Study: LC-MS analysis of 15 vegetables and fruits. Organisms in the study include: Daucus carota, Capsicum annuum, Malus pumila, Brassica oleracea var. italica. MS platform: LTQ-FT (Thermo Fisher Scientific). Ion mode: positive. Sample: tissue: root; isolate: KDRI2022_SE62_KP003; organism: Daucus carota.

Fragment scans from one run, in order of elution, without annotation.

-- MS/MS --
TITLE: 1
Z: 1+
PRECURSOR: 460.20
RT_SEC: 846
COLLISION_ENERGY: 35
             peak_mz    RelativeIntensity
              144.82                  143
              162.87                   81
              183.99                   31
              244.15                   33
              258.35                   40
              259.03                   56
              276.64                   40
              279.43                  176
              280.08                  588
              288.81                  230
              289.49                   32
              297.25                  102
              297.91                  999
              306.62                  118
              324.77                  618
              342.69                   75
              355.42                   44
              415.95                   33
              425.22                   43
              442.22                  218
              443.32                   71
              451.45                   42

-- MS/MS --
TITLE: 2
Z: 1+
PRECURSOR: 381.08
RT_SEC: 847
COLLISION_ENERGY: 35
             peak_mz    RelativeIntensity
              200.86                  990
              210.26                   43
              218.93                  999
              235.08                   39
              253.97                   83
              260.81                   37
              263.97                   45
              290.98                   56
              297.14                   51
              298.08                   36
              319.05                   86
              335.27                   49
              344.65                   80
              363.36                   83
              364.12                   50

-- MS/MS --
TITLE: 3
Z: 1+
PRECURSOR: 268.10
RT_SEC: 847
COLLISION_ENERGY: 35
             peak_mz    RelativeIntensity
              135.90                  999

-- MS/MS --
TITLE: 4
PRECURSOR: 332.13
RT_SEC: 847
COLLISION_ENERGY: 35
             peak_mz    RelativeIntensity
              152.02                   74
              170.05                   97
              314.20                  999

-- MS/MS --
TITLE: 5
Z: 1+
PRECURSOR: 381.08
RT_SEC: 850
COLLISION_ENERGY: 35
             peak_mz    RelativeIntensity
              200.90                  907
              210.12                  131
              219.00                  999
              243.05                   87
              254.07                  164
              260.99                  130
              264.95                   34
              291.03                   68
              350.74                   34
              362.81                   74

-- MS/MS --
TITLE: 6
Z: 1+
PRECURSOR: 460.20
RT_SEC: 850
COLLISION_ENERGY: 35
             peak_mz    RelativeIntensity
              144.88                  101
              162.81                  168
              196.05                   36
              200.97                   32
              231.02                   36
              258.73                   91
              271.97                   32
              276.54                   50
              279.91                  999
              288.97                  328
              297.42                  282
              298.04                  629
              306.88                   55
              324.29                  113
              324.98                  513
              342.48                   72
              343.20                   81
              347.03                   63
              360.06                   42
              368.38                   38
              416.61                   70
              424.29                   30
              426.84                   69
              442.17                  151
              443.14                   51

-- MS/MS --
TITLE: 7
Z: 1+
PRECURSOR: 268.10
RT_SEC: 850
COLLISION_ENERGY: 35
             peak_mz    RelativeIntensity
              135.93                  999

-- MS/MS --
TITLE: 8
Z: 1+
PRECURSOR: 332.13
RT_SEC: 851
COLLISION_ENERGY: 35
             peak_mz    RelativeIntensity
              151.92                   68
              170.06                   79
              314.13                  999

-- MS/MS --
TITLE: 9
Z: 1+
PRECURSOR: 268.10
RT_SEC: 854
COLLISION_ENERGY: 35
             peak_mz    RelativeIntensity
              135.88                  999

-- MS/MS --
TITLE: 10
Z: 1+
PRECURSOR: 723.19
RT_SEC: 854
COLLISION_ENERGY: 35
             peak_mz    RelativeIntensity
              436.93                  484
              500.93                  110
              509.39                  344
              530.65                   90
              543.00                  167
              560.80                  999
              589.27                   81
              591.35                  129
              625.18                  177
              655.57                  697
              705.13                   91

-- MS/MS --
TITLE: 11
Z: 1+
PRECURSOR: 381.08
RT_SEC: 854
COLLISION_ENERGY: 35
             peak_mz    RelativeIntensity
              116.03                   42
              162.05                  145
              179.02                  370
              185.95                  672
              200.98                  395
              201.99                  999
              204.10                  943
              209.97                  232
              210.97                  327
              218.94                  461
              220.10                  306
              243.03                   84
              244.20                   74
              253.95                  156
              255.08                  378
              264.99                   59
              267.16                  137
              280.43                   47
              290.36                   40
              291.24                   72
              292.02                   56
              293.03                  236
              295.04                   49
              298.12                   62
              301.87                   49
              306.89                   45
              338.31                  251
              364.12                  160

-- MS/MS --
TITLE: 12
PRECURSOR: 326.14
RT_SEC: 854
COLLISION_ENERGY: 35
             peak_mz    RelativeIntensity
              117.99                  654
              212.07                   31
              213.18                   59
              215.02                   31
              228.07                   35
              229.02                   31
              258.44                   38
              263.99                   56
              268.10                  263
              269.14                  999
              270.18                  220
              271.77                   39
              289.84                   72
              308.18                   62

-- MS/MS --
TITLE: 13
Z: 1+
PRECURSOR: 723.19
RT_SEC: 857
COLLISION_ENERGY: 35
             peak_mz    RelativeIntensity
              348.08                  233
              355.05                  710
              377.12                  769
              525.49                  478
              550.47                  612
              560.09                  641
              590.66                  519
              642.88                  999
              679.36                  369
              704.22                  978
              705.41                  938

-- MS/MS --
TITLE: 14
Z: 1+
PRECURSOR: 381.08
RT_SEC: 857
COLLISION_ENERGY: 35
             peak_mz    RelativeIntensity
              135.03                   33
              137.55                   31
              178.98                   38
              185.95                  514
              200.95                  764
              201.97                  747
              204.00                  729
              210.13                  380
              211.00                  999
              218.96                  867
              220.04                  831
              234.06                   31
              243.11                   37
              243.99                  164
              251.02                   31
              254.30                  233
              255.06                  135
              261.02                   71
              261.94                  196
              306.99                  104
              319.97                   98
              337.88                  125
              346.19                   47
              347.24                   31
              363.88                  165
              375.97                   49

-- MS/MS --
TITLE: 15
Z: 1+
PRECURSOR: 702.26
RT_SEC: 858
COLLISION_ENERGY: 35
             peak_mz    RelativeIntensity
              228.04                  166
              359.93                  279
              422.14                  112
              442.16                  177
              462.16                  137
              471.32                  172
              492.19                  147
              521.75                  142
              530.79                  559
              554.87                  536
              567.41                   37
              580.06                  999
              585.97                  236
              658.11                  126
              683.98                  142

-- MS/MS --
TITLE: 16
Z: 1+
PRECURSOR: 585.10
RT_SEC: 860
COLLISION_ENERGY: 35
             peak_mz    RelativeIntensity
              242.97                   51
              320.73                   47
              332.62                   56
              381.12                  999
              423.08                   93
              450.84                   50
              455.05                   72
              492.89                  149
              496.18                   35
              523.13                   54
              548.88                   47
              567.18                   84

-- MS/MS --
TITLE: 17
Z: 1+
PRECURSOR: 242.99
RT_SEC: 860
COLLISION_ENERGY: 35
             peak_mz    RelativeIntensity
              108.82                   52
              110.79                  127
              123.00                   58
              126.99                  149
              130.82                  107
              150.05                   60
              152.06                   60
              156.15                   46
              157.06                   32
              160.89                   95
              170.55                   65
              177.18                  125
              179.05                   43
              183.03                  210
              195.05                   43
              196.06                  495
              197.11                  578
              199.12                   94
              206.99                   52
              214.00                   46
              224.24                  202
              225.03                  999
              225.93                   93
              234.29                  215

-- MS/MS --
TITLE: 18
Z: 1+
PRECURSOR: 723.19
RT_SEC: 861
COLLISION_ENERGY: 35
             peak_mz    RelativeIntensity
              263.12                  328
              338.04                  198
              377.47                  234
              472.25                  401
              500.12                  593
              522.93                  353
              543.42                  102
              561.24                  282
              599.40                  179
              617.23                  167
              632.19                  413
              643.25                  414
              678.82                  320
              705.29                  999

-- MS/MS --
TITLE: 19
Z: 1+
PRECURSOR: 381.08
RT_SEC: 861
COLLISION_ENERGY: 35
             peak_mz    RelativeIntensity
              115.87                   62
              129.01                   41
              129.70                   37
              161.96                  128
              178.94                   97
              186.03                  254
              201.00                  890
              201.98                  653
              204.11                  410
              209.99                  520
              211.04                  949
              214.11                   68
              218.97                  750
              219.95                  999
              244.12                  190
              253.97                  267
              255.02                  350
              261.97                   92
              267.24                   42
              292.03                   37
              298.21                   36
              308.35                   63
              310.28                   35
              319.06                   69
              338.08                  133
              345.99                  191
              362.26                   42
              364.15                   69

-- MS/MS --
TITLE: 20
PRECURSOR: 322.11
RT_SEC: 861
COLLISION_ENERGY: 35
             peak_mz    RelativeIntensity
              117.91                  999
              277.86                  312

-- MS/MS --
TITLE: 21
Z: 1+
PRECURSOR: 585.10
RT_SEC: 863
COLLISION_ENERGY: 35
             peak_mz    RelativeIntensity
              260.85                   46
              333.01                   39
              381.12                  999
              405.02                   54
              422.96                   69
              493.05                   92
              523.02                   74
              566.61                   72

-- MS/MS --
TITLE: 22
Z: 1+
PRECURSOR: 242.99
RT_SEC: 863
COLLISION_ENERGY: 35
             peak_mz    RelativeIntensity
               81.20                   59
              100.25                   68
              122.96                   77
              128.95                   59
              136.30                  194
              141.12                  203
              145.10                   59
              150.99                   90
              155.97                  192
              168.01                  180
              169.05                  452
              169.87                   98
              182.23                  156
              186.05                   77
              196.03                  594
              196.98                  162
              201.29                   55
              201.97                   88
              214.03                  205
              223.00                   73
              224.50                  274
              225.11                  999

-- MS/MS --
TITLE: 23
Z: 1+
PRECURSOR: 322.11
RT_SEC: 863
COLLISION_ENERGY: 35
             peak_mz    RelativeIntensity
              117.89                  999
              277.90                  277

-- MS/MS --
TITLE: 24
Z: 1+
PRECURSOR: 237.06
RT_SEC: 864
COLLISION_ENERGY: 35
             peak_mz    RelativeIntensity
              104.87                   39
              131.00                  107
              138.92                   31
              150.98                  168
              152.00                   43
              165.98                  999
              167.09                  223
              169.09                   37
              177.02                   68
              179.51                   87
              180.15                   82
              181.04                  110
              186.76                  169
              190.93                  292
              192.99                   94
              195.07                   68
              200.94                   61
              204.73                  982
              206.90                   69
              209.22                   79
              219.06                  346
              221.16                   32
              222.08                   46

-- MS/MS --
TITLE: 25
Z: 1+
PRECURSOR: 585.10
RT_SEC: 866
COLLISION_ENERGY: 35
             peak_mz    RelativeIntensity
              332.80                   57
              363.03                   55
              381.00                  999
              387.20                   38
              405.26                   59
              423.05                   68
              455.03                   74
              493.18                  116
              548.38                   35
              566.96                  163

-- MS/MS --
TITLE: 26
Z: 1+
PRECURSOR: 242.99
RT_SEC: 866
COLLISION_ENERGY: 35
             peak_mz    RelativeIntensity
               79.25                   55
               83.19                   84
              109.19                  150
              129.01                   99
              132.95                   70
              145.10                  283
              183.20                   91
              196.05                  400
              197.19                  201
              197.80                   77
              224.04                  339
              224.88                  999
              226.08                  260

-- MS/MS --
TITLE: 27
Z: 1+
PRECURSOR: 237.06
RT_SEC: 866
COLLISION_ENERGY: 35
             peak_mz    RelativeIntensity
              112.86                   55
              131.01                   48
              151.05                  117
              164.90                   40
              166.04                  999
              167.03                  235
              175.01                   43
              176.89                   38
              178.98                   69
              180.09                   94
              181.16                   78
              186.85                  141
              191.11                  193
              193.04                  112
              204.75                  590
              207.03                  102
              207.92                   37
              209.03                  110
              219.13                  198

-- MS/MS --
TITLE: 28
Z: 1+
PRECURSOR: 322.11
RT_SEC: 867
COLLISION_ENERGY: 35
             peak_mz    RelativeIntensity
              117.89                  999
              277.97                  189

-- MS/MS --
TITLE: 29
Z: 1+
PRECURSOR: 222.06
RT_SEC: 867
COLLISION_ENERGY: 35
             peak_mz    RelativeIntensity
              112.84                   96
              168.98                  109
              186.84                  999
              203.88                   69
              204.68                  164

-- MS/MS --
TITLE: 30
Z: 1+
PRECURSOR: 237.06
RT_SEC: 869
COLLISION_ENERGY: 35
             peak_mz    RelativeIntensity
              122.93                   34
              130.96                   34
              135.03                   35
              150.96                  152
              165.95                  999
              166.98                  276
              181.04                   44
              186.64                   77
              191.00                  114
              193.00                  130
              204.24                   36
              204.92                  104
              209.03                   58
              219.19                  208
              220.09                   40
              220.96                   70

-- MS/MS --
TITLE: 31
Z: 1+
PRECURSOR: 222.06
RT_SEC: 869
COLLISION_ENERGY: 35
             peak_mz    RelativeIntensity
              112.92                   87
              168.93                   84
              186.74                  999
              203.91                   69
              204.83                  145

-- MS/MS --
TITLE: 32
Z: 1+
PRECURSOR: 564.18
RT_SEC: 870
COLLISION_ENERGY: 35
             peak_mz    RelativeIntensity
              221.84                   32
              243.07                   49
              288.90                  111
              324.82                  330
              340.28                   41
              342.78                  209
              359.99                  999
              366.55                   42
              372.26                   36
              385.89                   54
              392.41                  112
              393.44                  161
              402.08                   80
              429.87                  107
              432.99                   36
              458.03                   34
              473.53                   36
              483.71                   65
              518.27                   34
              528.14                   49
              545.11                  112

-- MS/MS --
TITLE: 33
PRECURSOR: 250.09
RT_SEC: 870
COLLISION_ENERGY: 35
             peak_mz    RelativeIntensity
              183.10                   41
              185.82                  294
              187.87                   61
              202.19                   45
              204.08                  195
              222.27                   48
              232.10                  999

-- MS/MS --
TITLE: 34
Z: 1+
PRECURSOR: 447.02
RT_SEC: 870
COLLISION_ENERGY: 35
             peak_mz    RelativeIntensity
              170.76                  123
              180.96                   59
              235.02                   93
              238.84                  120
              243.11                   99
              262.90                  104
              273.17                   50
              283.18                  100
              286.85                  118
              293.18                   56
              299.31                   93
              310.31                   73
              312.83                  105
              315.00                  114
              316.25                   63
              316.96                  367
              332.45                   64
              339.03                   73
              340.41                   52
              341.16                  134
              345.59                  255
              353.56                   70
              355.06                  999
              384.17                   98
              385.09                  186
              411.32                   53
              428.43                  168
              429.38                   71

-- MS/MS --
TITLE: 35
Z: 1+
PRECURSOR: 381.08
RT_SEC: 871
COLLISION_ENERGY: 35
             peak_mz    RelativeIntensity
              161.95                   46
              200.95                  906
              210.03                  855
              219.06                  999
              243.09                   53
              254.03                  370
              325.68                   40
              337.10                   61
              344.68                   61
              362.46                   53

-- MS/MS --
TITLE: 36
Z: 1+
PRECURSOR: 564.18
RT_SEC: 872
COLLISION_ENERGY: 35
             peak_mz    RelativeIntensity
              252.79                  140
              259.22                   30
              271.08                   86
              294.31                   32
              306.95                   35
              324.92                  106
              343.13                   81
              359.90                  999
              427.52                   37
              429.86                  111
              461.85                   87
              466.08                   72
              503.64                   54
              546.17                   84

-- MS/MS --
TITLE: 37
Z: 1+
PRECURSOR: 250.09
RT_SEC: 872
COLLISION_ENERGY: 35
             peak_mz    RelativeIntensity
              114.62                   53
              135.99                   44
              147.84                   50
              185.77                  303
              193.82                   70
              203.95                  271
              206.04                   64
              208.73                   49
              218.67                   36
              222.16                   52
              232.11                  999

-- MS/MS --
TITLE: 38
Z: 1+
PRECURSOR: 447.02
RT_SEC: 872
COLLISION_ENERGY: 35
             peak_mz    RelativeIntensity
              174.29                   34
              187.88                   37
              201.09                   78
              243.08                  116
              244.36                   82
              248.85                   94
              275.17                   49
              282.31                   48
              310.90                   30
              313.08                   82
              316.45                   88
              318.42                   41
              323.07                   52
              331.40                   63
              334.16                   50
              340.94                   48
              342.51                   37
              355.09                  999
              357.55                   41
              366.19                   30
              366.97                   57
              371.83                  134
              372.47                   35
              384.02                   57
              384.81                   36
              387.41                   32
              410.92                  155
              429.26                  285

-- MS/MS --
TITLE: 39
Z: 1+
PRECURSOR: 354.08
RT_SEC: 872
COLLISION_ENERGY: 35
             peak_mz    RelativeIntensity
              132.97                   93
              140.20                   33
              149.94                  999
              224.26                   55
              273.13                   31
              295.22                   92
              309.10                   50
              321.68                   59
              336.10                  126

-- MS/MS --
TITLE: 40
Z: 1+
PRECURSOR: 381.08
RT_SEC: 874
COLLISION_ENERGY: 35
             peak_mz    RelativeIntensity
              200.99                  999
              210.10                  841
              218.93                  760
              251.42                   97
              254.07                  327
              282.98                   44
              297.26                   51
              319.02                   74
              337.22                  228
              350.83                   51
              363.13                   98

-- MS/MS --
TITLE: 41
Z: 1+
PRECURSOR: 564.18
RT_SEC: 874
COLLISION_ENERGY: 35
             peak_mz    RelativeIntensity
              198.07                   99
              222.13                  114
              276.52                   48
              277.41                   35
              282.42                   38
              288.91                   84
              324.43                  291
              360.07                  999
              397.33                   78
              400.10                   86
              401.89                   50
              413.07                   81
              417.51                   60
              429.72                  187
              431.24                   36
              453.56                   34
              466.18                   97
              473.05                  128
              519.54                  168
              528.32                   54

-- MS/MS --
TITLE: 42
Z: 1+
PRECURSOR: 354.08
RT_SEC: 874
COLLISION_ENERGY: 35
             peak_mz    RelativeIntensity
              103.87                   50
              132.93                  150
              149.93                  999
              194.19                   57
              264.11                   30
              273.10                  110
              336.33                   57
              345.29                   38

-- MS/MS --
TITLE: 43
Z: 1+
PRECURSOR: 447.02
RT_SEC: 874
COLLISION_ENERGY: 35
             peak_mz    RelativeIntensity
              152.96                  140
              175.41                  147
              190.98                   69
              203.13                  157
              237.10                  169
              255.00                  127
              268.63                   60
              274.99                   79
              285.12                  193
              287.03                   63
              293.19                  316
              312.96                   69
              315.16                  150
              316.90                  210
              319.43                   66
              328.31                   71
              331.03                   60
              332.09                  240
              338.95                   98
              340.73                   82
              345.14                  196
              355.03                  999
              367.00                  124
              368.37                   76
              372.23                  492
              385.00                  278
              411.18                  185
              429.11                  109

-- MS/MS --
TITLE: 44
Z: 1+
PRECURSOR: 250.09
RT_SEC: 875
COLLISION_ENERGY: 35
             peak_mz    RelativeIntensity
              135.84                   47
              163.03                   39
              186.03                  273
              203.93                  241
              208.01                   92
              220.04                   35
              221.83                   32
              232.07                  999
              233.09                   40

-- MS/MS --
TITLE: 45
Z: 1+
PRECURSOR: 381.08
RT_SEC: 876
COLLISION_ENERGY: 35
             peak_mz    RelativeIntensity
              200.91                  999
              210.10                  466
              219.01                  834
              250.96                   43
              254.08                   90
              261.00                   46
              288.98                   33
              293.67                  121
              319.05                  127
              337.28                   40
              362.82                   57

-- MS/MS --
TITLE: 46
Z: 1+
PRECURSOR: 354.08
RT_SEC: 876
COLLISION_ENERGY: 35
             peak_mz    RelativeIntensity
              132.80                   63
              150.02                  999
              194.07                   41
              273.07                   82
              293.91                   31
              336.27                   52
              345.26                   40

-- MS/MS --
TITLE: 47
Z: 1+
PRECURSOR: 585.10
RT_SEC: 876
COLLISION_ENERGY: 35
             peak_mz    RelativeIntensity
              228.40                  112
              261.88                  120
              303.04                  432
              313.18                  285
              331.86                  199
              341.23                  272
              344.69                  162
              362.83                  232
              380.97                  999
              382.08                  247
              385.23                  186
              386.40                  288
              403.09                  281
              404.84                  392
              414.75                  186
              423.08                  962
              424.15                  390
              429.27                  117
              455.16                  189
              456.24                  245
              493.00                  758
              493.76                  153
              496.93                  306
              505.69                  132
              521.45                  105
              523.12                  713
              566.95                  878
              567.96                  713

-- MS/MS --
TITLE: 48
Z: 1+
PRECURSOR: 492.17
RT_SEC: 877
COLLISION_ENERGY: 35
             peak_mz    RelativeIntensity
              149.92                  999
              176.25                   35
              296.54                   54
              329.70                   38
              387.30                   37
              456.44                   39
              474.03                   37

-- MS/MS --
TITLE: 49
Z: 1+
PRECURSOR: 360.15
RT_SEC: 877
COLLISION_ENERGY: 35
             peak_mz    RelativeIntensity
              127.93                   57
              179.55                   38
              198.92                   89
              223.07                   64
              234.72                   52
              237.10                   39
              243.21                   40
              258.14                   41
              264.02                   65
              269.00                  999
              271.12                   58
              272.87                   31
              276.20                   78
              277.61                  175
              280.43                   34
              281.09                   89
              286.25                   36
              289.95                  113
              293.52                   52
              300.53                   66
              307.90                  317
              315.13                  346
              324.35                   56
              324.97                  185
              325.85                  902
              343.21                  913
              344.11                  358
              352.72                   47

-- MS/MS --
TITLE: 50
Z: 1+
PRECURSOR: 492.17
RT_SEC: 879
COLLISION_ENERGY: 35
             peak_mz    RelativeIntensity
              149.91                  999
              447.06                   36

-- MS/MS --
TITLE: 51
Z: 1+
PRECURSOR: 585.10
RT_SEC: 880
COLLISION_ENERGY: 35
             peak_mz    RelativeIntensity
              190.63                   98
              258.77                  130
              281.01                   72
              282.55                  103
              303.15                  222
              320.99                  141
              331.06                  115
              345.06                  100
              363.03                  391
              364.02                   73
              379.81                  124
              381.01                  479
              382.07                  777
              382.69                   73
              386.17                   84
              405.08                  339
              405.87                  111
              407.04                   76
              423.02                  840
              423.76                   81
              434.03                   84
              454.44                   66
              492.99                  616
              504.67                  340
              523.27                  188
              549.07                   79
              567.07                  999
              568.12                  372
